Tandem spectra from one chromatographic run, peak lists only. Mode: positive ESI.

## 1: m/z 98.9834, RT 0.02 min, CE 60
"M/Z","rel. int."
"62.9629","8"
"80.9734","24"
"98.9840","1000"

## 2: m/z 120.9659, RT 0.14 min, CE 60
"M/Z","rel. int."
"56.9649","246"
"78.9968","57"
"84.9596","1000"
"88.9523","23"
"91.0542","22"
"93.0698","22"
"97.0075","85"
"102.9702","120"
"107.0008","22"
"111.0232","57"

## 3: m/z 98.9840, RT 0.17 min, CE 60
"M/Z","rel. int."
"62.9630","8"
"80.9735","40"
"98.9841","1000"

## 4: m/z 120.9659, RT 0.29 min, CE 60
"M/Z","rel. int."
"56.9649","261"
"78.9969","52"
"84.9596","1000"
"88.9902","23"
"91.0541","23"
"93.0698","22"
"97.0075","87"
"102.9701","126"
"107.0007","25"
"111.0230","66"

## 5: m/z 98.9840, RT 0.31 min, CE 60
"M/Z","rel. int."
"62.9629","11"
"80.9735","38"
"98.9841","1000"

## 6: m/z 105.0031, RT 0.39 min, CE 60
"M/Z","rel. int."
"68.9821","697"
"86.9926","1000"
"96.9881","21"
"105.0032","508"

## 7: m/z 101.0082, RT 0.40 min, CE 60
"M/Z","rel. int."
"57.7596","31"
"68.9821","743"
"86.9927","1000"

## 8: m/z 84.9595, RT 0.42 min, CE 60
"M/Z","rel. int."
"56.9649","1000"
"71.9518","37"
"84.9596","725"

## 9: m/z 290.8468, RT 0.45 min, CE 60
"M/Z","rel. int."
"55.4931","74"
"58.3359","71"
"87.4023","79"
"122.9244","1000"
"151.5342","102"
"170.3788","96"
"260.9061","98"
"286.7033","109"

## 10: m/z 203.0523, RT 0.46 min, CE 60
"M/Z","rel. int."
"70.0651","83"
"71.0602","27"
"116.0704","17"
"203.0525","1000"

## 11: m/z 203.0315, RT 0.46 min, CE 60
"M/Z","rel. int."
"53.9513","162"
"59.0439","182"
"70.0651","1000"

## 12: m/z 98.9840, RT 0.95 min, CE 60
"M/Z","rel. int."
"62.9630","8"
"80.9735","35"
"98.9841","1000"

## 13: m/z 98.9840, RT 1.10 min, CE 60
"M/Z","rel. int."
"62.9630","9"
"80.9735","37"
"98.9841","1000"

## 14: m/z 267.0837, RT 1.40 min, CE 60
"M/Z","rel. int."
"51.0695","268"
"71.0492","1000"
"72.0810","621"
"83.0488","358"
"135.0480","428"
"163.0419","393"
"208.0969","574"
"236.2611","369"

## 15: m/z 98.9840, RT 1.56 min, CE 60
"M/Z","rel. int."
"62.9630","8"
"80.9735","35"
"98.9841","1000"

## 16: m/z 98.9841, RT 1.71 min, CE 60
"M/Z","rel. int."
"62.9630","10"
"80.9735","34"
"98.9841","1000"

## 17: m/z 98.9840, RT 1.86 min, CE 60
"M/Z","rel. int."
"62.9630","10"
"80.9735","41"
"98.9841","1000"

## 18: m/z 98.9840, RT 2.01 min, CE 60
"M/Z","rel. int."
"62.9629","9"
"80.9735","35"
"98.9841","1000"

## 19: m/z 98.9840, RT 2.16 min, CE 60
"M/Z","rel. int."
"62.9629","9"
"80.9735","36"
"98.9841","1000"

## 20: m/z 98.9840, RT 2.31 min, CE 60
"M/Z","rel. int."
"62.9630","8"
"80.9735","37"
"98.9841","1000"

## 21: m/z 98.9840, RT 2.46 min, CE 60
"M/Z","rel. int."
"62.9629","9"
"80.9735","33"
"98.9841","1000"

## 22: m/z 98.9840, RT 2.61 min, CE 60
"M/Z","rel. int."
"62.9629","7"
"80.9734","34"
"98.9841","1000"

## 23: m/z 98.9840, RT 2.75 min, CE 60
"M/Z","rel. int."
"62.9630","9"
"80.9735","34"
"98.9841","1000"

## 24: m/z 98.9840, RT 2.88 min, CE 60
"M/Z","rel. int."
"62.9629","8"
"80.9735","32"
"98.9841","1000"

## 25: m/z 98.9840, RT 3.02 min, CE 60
"M/Z","rel. int."
"62.9629","10"
"80.9735","33"
"98.9841","1000"

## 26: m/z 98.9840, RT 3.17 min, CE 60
"M/Z","rel. int."
"62.9630","9"
"80.9735","31"
"98.9841","1000"

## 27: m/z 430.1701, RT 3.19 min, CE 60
"M/Z","rel. int."
"54.0131","683"
"56.5325","728"
"114.6179","971"
"163.2669","980"
"227.6469","1000"
"231.5218","979"

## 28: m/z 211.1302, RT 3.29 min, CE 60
"M/Z","rel. int."
"51.9760","60"
"68.9970","91"
"70.0653","77"
"79.0542","80"
"81.0699","128"
"91.0541","124"
"95.0491","151"
"120.1166","70"
"211.1301","1000"

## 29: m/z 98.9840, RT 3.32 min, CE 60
"M/Z","rel. int."
"62.9629","7"
"80.9734","29"
"98.9841","1000"

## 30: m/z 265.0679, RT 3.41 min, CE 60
"M/Z","rel. int."
"73.9594","567"
"88.0782","606"
"89.0115","557"
"261.7359","787"
"265.0656","1000"

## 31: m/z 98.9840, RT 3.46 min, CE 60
"M/Z","rel. int."
"62.9630","8"
"80.9735","30"
"98.9841","1000"

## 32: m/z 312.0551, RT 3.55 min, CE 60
"M/Z","rel. int."
"91.4450","591"
"91.4508","1000"
"147.2487","357"
"173.0206","365"
"174.0245","647"
"207.3892","424"
"228.7037","429"
"232.4122","365"
"264.6644","391"
"307.1655","397"

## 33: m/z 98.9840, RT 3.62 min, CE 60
"M/Z","rel. int."
"62.9630","10"
"80.9734","35"
"98.9841","1000"

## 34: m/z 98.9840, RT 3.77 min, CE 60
"M/Z","rel. int."
"62.9630","10"
"80.9735","29"
"98.9841","1000"

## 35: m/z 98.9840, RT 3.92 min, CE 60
"M/Z","rel. int."
"62.9630","8"
"80.9735","29"
"81.0699","7"
"98.9841","1000"

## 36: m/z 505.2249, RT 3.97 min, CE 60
"M/Z","rel. int."
"57.0475","8"
"61.9284","8"
"122.1307","11"
"373.1850","28"
"505.2255","1000"

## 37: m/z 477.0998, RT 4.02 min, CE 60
"M/Z","rel. int."
"162.0286","67"
"163.0381","42"
"200.7998","43"
"255.2737","41"
"274.2187","40"
"317.9220","48"
"352.2041","40"
"362.0574","46"
"472.9188","46"
"477.0994","1000"

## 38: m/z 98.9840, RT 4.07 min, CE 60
"M/Z","rel. int."
"62.9630","9"
"80.9735","33"
"81.0697","6"
"98.9841","1000"

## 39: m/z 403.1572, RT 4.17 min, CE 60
"M/Z","rel. int."
"70.0650","14"
"123.0442","7"
"177.0550","7"
"271.1150","33"
"403.1574","1000"

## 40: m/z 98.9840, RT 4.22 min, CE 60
"M/Z","rel. int."
"62.9630","7"
"80.9735","32"
"81.0698","6"
"98.9841","1000"

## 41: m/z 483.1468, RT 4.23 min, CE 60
"M/Z","rel. int."
"79.0540","9"
"81.0695","7"
"105.0729","6"
"329.1501","7"
"357.0817","7"
"483.1471","1000"

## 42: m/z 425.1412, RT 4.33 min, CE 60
"M/Z","rel. int."
"78.0339","17"
"81.0331","15"
"87.1015","15"
"124.0393","19"
"147.0437","20"
"181.9922","21"
"203.1083","19"
"293.0998","25"
"302.8392","19"
"425.1407","1000"

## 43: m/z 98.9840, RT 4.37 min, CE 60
"M/Z","rel. int."
"62.9630","8"
"80.9735","26"
"81.0698","7"
"98.9841","1000"

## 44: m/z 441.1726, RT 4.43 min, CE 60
"M/Z","rel. int."
"95.0103","9"
"113.0209","14"
"153.0184","12"
"179.0337","9"
"185.0420","20"
"202.0440","10"
"204.0754","19"
"259.0790","18"
"279.1202","20"
"441.1731","1000"

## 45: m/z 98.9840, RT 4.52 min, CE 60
"M/Z","rel. int."
"62.9630","7"
"80.9735","25"
"81.0698","8"
"98.9841","1000"

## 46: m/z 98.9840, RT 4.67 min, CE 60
"M/Z","rel. int."
"62.9629","8"
"80.9735","27"
"81.0698","6"
"98.9841","1000"

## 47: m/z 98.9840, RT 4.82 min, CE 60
"M/Z","rel. int."
"62.9629","7"
"80.9735","25"
"81.0699","5"
"98.9841","1000"

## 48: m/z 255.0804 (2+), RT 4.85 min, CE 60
"M/Z","rel. int."
"56.9649","553"
"98.9752","601"
"112.9908","733"
"131.0016","525"
"169.0442","207"
"178.0495","243"
"190.0491","256"
"225.0693","192"
"235.0490","180"
"255.0802","1000"

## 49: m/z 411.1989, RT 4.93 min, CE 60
"M/Z","rel. int."
"79.0543","18"
"91.0545","17"
"105.0707","17"
"131.0500","33"
"132.0571","19"
"191.0834","17"
"192.0783","45"
"240.2758","20"
"393.8149","18"
"411.2015","1000"

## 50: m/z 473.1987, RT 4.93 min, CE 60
"M/Z","rel. int."
"52.5752","30"
"52.5780","25"
"98.9753","9"
"118.2989","17"
"473.1992","1000"

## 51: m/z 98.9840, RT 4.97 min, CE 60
"M/Z","rel. int."
"62.9629","8"
"80.9735","27"
"98.9841","1000"

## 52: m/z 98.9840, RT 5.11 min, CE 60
"M/Z","rel. int."
"62.9630","8"
"71.0491","6"
"79.0540","5"
"80.9735","21"
"81.0698","12"
"98.9841","1000"

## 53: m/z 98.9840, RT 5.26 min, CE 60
"M/Z","rel. int."
"62.9629","9"
"80.9735","26"
"98.9842","1000"

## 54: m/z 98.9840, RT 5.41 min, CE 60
"M/Z","rel. int."
"62.9629","9"
"80.9735","23"
"81.0699","5"
"98.9841","1000"

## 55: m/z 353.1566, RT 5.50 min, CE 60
"M/Z","rel. int."
"88.2886","18"
"353.1570","1000"

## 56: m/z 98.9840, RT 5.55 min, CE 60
"M/Z","rel. int."
"62.9629","7"
"80.9735","23"
"98.9841","1000"

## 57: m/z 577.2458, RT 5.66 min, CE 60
"M/Z","rel. int."
"289.0903","7"
"307.0987","6"
"349.1089","21"
"515.2458","184"
"515.3243","7"
"516.2488","35"
"517.2269","25"
"559.2354","23"
"577.2464","1000"

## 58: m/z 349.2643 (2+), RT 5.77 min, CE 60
"M/Z","rel. int."
"69.0698","150"
"79.0541","102"
"96.0807","175"
"113.1072","51"
"114.0913","1000"
"115.0946","47"
"209.1647","61"
"228.1593","35"
"453.3431","41"
"566.4275","47"

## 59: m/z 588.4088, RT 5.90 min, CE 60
"M/Z","rel. int."
"570.3991","11"
"588.4094","1000"

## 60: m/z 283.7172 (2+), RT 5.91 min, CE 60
"M/Z","rel. int."
"69.0698","136"
"79.0541","101"
"96.0807","195"
"97.0647","25"
"113.1072","69"
"114.0913","1000"
"115.0945","45"
"209.1648","61"
"322.2486","43"
"453.3427","43"

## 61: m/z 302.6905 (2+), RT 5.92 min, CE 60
"M/Z","rel. int."
"56.9649","85"
"69.0698","92"
"79.0540","40"
"96.0807","154"
"170.0490","34"
"228.1381","36"
"237.1433","66"
"265.1223","31"
"293.6861","127"
"302.6909","1000"

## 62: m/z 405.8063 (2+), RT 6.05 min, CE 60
"M/Z","rel. int."
"69.0698","156"
"79.0541","106"
"96.0807","182"
"113.1072","63"
"114.0913","1000"
"115.0946","49"
"209.1649","63"
"228.1593","55"
"322.2487","35"
"566.4276","43"

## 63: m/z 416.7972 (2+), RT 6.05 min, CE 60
"M/Z","rel. int."
"69.0698","179"
"79.0541","221"
"93.0697","112"
"96.0806","204"
"114.0913","1000"
"351.7422","258"
"360.2550","118"
"408.2846","250"
"408.7859","130"
"416.7975","234"

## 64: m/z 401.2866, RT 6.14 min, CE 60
"M/Z","rel. int."
"91.0542","6"
"93.0698","5"
"115.0545","6"
"167.0709","7"
"315.0858","8"
"330.1092","17"
"347.1418","5"
"383.2751","5"
"401.2871","1000"

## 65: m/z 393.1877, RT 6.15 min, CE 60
"M/Z","rel. int."
"98.2963","17"
"393.1882","1000"

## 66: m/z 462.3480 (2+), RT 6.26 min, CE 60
"M/Z","rel. int."
"69.0698","147"
"79.0541","107"
"96.0807","212"
"113.1071","70"
"114.0913","1000"
"115.0946","55"
"209.1647","80"
"227.1751","45"
"228.1592","79"
"566.4296","49"

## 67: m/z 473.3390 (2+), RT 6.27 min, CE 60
"M/Z","rel. int."
"69.0698","162"
"79.0541","181"
"96.0806","197"
"114.0913","1000"
"351.7428","93"
"408.2846","201"
"408.7859","90"
"416.7972","186"
"464.8272","223"
"473.3393","395"

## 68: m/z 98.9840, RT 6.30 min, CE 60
"M/Z","rel. int."
"62.9629","8"
"80.9735","23"
"98.9841","1000"

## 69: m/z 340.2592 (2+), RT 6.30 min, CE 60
"M/Z","rel. int."
"69.0697","132"
"79.0540","104"
"96.0806","194"
"113.1071","69"
"114.0911","1000"
"115.0945","46"
"209.1645","60"
"228.1589","24"
"322.2483","31"
"566.4270","23"

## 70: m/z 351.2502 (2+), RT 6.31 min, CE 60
"M/Z","rel. int."
"69.0698","147"
"79.0541","110"
"96.0807","159"
"114.0913","1000"
"115.0946","55"
"285.7028","81"
"342.2446","117"
"342.7432","58"
"351.2475","113"
"588.4093","167"

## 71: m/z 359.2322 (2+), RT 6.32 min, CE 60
"M/Z","rel. int."
"56.9649","44"
"69.0698","99"
"79.0541","39"
"96.0807","168"
"114.0913","43"
"170.0486","42"
"228.1379","41"
"237.1427","37"
"293.6851","40"
"359.2328","1000"

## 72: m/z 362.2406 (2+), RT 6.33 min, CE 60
"M/Z","rel. int."
"77.9394","29"
"77.9445","29"
"96.0807","25"
"114.0914","49"
"352.2373","21"
"362.2412","447"
"683.4884","24"
"701.4932","1000"
"702.4966","370"
"703.5016","30"

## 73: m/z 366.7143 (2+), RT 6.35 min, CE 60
"M/Z","rel. int."
"69.0698","473"
"79.0542","226"
"96.0807","757"
"114.0913","1000"
"254.1337","182"
"301.6725","195"
"310.6758","231"
"316.6744","170"
"358.2133","340"
"366.7194","206"

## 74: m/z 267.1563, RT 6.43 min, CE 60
"M/Z","rel. int."
"67.0543","97"
"69.0336","61"
"79.0541","82"
"91.0543","107"
"93.0699","123"
"95.0855","83"
"105.0447","88"
"105.0700","131"
"107.0858","61"
"267.1566","1000"

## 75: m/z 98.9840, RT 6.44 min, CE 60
"M/Z","rel. int."
"62.9630","7"
"80.9734","24"
"98.9841","1000"

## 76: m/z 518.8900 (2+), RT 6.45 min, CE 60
"M/Z","rel. int."
"79.0541","110"
"96.0806","241"
"113.1071","77"
"114.0912","1000"
"115.0946","57"
"209.1646","100"
"227.1750","50"
"228.1592","114"
"341.2426","50"
"679.5189","47"

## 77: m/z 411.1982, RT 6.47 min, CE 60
"M/Z","rel. int."
"55.0543","10"
"83.0491","23"
"83.0852","7"
"114.0912","7"
"167.1431","19"
"203.0524","8"
"209.1537","11"
"231.1359","11"
"249.1465","13"
"411.1986","1000"

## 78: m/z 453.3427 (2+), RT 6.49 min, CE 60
"M/Z","rel. int."
"69.0698","161"
"79.0541","114"
"96.0807","236"
"113.1072","51"
"114.0913","1000"
"115.0947","62"
"228.1594","84"
"435.3338","64"
"547.4330","62"
"548.4205","75"

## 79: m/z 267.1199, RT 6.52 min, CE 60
"M/Z","rel. int."
"56.9649","31"
"79.0542","26"
"91.0543","24"
"95.0491","19"
"105.0336","26"
"119.0863","19"
"201.9539","20"
"205.1207","29"
"249.1094","38"
"267.1201","1000"

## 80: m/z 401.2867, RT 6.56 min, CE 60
"M/Z","rel. int."
"79.0542","13"
"91.0542","11"
"93.0698","15"
"105.0697","16"
"107.0857","11"
"119.0191","10"
"167.0702","11"
"208.0516","12"
"330.1103","18"
"401.2870","1000"

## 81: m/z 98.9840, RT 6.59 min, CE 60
"M/Z","rel. int."
"62.9629","7"
"80.9734","25"
"98.9841","1000"

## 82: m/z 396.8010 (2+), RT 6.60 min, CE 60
"M/Z","rel. int."
"69.0697","149"
"79.0541","96"
"96.0806","212"
"113.1071","74"
"114.0912","1000"
"115.0945","53"
"209.1645","84"
"226.1909","28"
"228.1590","33"
"322.2480","29"

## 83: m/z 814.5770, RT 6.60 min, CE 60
"M/Z","rel. int."
"203.7683","6"
"796.5653","8"
"812.5704","5"
"814.5771","1000"

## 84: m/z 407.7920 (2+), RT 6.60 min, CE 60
"M/Z","rel. int."
"69.0698","163"
"79.0541","110"
"96.0807","167"
"114.0913","1000"
"342.2448","108"
"398.7866","149"
"399.2862","71"
"407.7905","167"
"588.4109","58"
"701.4938","83"

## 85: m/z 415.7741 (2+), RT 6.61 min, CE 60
"M/Z","rel. int."
"69.0698","104"
"79.0541","49"
"96.0806","192"
"114.0912","74"
"170.0488","40"
"188.0594","30"
"228.1378","35"
"237.1436","36"
"293.6856","34"
"415.7745","1000"

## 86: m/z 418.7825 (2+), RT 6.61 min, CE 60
"M/Z","rel. int."
"69.0698","39"
"79.0541","31"
"96.0807","60"
"113.1074","20"
"114.0913","234"
"209.1653","23"
"330.1097","26"
"418.7829","1000"
"814.5771","295"
"815.5811","130"

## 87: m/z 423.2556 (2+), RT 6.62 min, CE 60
"M/Z","rel. int."
"69.0698","374"
"79.0542","138"
"96.0807","561"
"114.0913","1000"
"254.1340","114"
"310.6776","114"
"358.2155","115"
"367.2182","86"
"373.2208","110"
"414.7558","358"

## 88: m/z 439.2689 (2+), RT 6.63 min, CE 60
"M/Z","rel. int."
"69.0697","307"
"79.0542","137"
"96.0807","465"
"114.0912","1000"
"254.1360","182"
"296.6605","159"
"310.6774","218"
"359.2036","120"
"367.2189","184"
"373.2181","151"

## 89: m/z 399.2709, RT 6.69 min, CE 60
"M/Z","rel. int."
"81.0699","5"
"105.0694","9"
"114.0910","6"
"399.2715","1000"

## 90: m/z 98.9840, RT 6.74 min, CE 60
"M/Z","rel. int."
"62.9630","7"
"80.9735","23"
"98.9841","1000"

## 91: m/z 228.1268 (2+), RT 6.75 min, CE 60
"M/Z","rel. int."
"56.9648","1000"
"81.0701","525"
"91.0542","499"
"91.4464","484"
"95.0492","304"
"133.1014","695"
"137.0962","323"
"213.9415","317"
"228.1276","616"
"265.1112","497"

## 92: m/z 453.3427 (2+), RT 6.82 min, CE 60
"M/Z","rel. int."
"69.0697","141"
"79.0540","101"
"96.0806","232"
"113.1071","83"
"114.0911","1000"
"115.0944","55"
"209.1645","99"
"226.1909","37"
"228.1589","50"
"322.2478","30"

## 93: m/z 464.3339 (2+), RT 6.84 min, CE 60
"M/Z","rel. int."
"69.0698","133"
"79.0541","133"
"96.0806","196"
"114.0913","1000"
"398.7868","149"
"399.2874","82"
"455.3287","179"
"455.8293","123"
"464.3326","206"
"701.4972","71"

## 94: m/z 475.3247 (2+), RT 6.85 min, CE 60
"M/Z","rel. int."
"79.0541","40"
"93.0698","52"
"96.0808","21"
"114.0912","91"
"121.1012","18"
"149.0958","45"
"475.3250","1000"
"909.6503","15"
"927.6598","135"
"928.6631","77"

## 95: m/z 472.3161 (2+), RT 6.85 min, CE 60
"M/Z","rel. int."
"69.0698","94"
"79.0542","55"
"96.0807","211"
"114.0913","133"
"170.0487","47"
"188.0594","45"
"237.1429","46"
"265.1216","38"
"283.1323","36"
"472.3168","1000"

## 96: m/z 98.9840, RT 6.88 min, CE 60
"M/Z","rel. int."
"62.9630","6"
"80.9735","24"
"98.9841","1000"

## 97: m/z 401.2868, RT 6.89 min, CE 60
"M/Z","rel. int."
"79.0542","15"
"91.0542","13"
"93.0698","19"
"95.0495","9"
"115.0545","8"
"121.1013","7"
"167.0702","14"
"208.0518","10"
"330.1104","8"
"401.2872","1000"

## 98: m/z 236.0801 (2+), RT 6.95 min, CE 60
"M/Z","rel. int."
"56.0496","269"
"79.0542","594"
"91.0544","314"
"93.0698","745"
"98.9752","1000"
"104.0701","655"
"116.9857","218"
"149.0964","221"
"204.1077","365"
"323.0642","366"

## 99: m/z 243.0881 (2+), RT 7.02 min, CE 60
"M/Z","rel. int."
"56.9649","632"
"79.0542","785"
"91.0546","310"
"93.0698","1000"
"98.9752","624"
"100.9912","222"
"105.0451","283"
"121.1014","283"
"149.0968","237"
"177.0075","189"

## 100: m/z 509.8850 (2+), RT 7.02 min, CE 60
"M/Z","rel. int."
"79.0541","98"
"96.0806","260"
"113.1071","103"
"114.0912","1000"
"115.0945","62"
"209.1646","130"
"226.1911","50"
"228.1591","84"
"322.2482","46"
"341.2426","43"

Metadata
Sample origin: Quercus ilex
MS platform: Thermo Q Exactive Orbitrap
Sample: time: day 12; treatment: combined stress (P. cinnamomi inoculation plus drought); method: positive mode; material: leaf; chromatography: Reversed phase; ACQUITY UPLC BEH C18 (100 x 2.1mm,1.7um)
Project: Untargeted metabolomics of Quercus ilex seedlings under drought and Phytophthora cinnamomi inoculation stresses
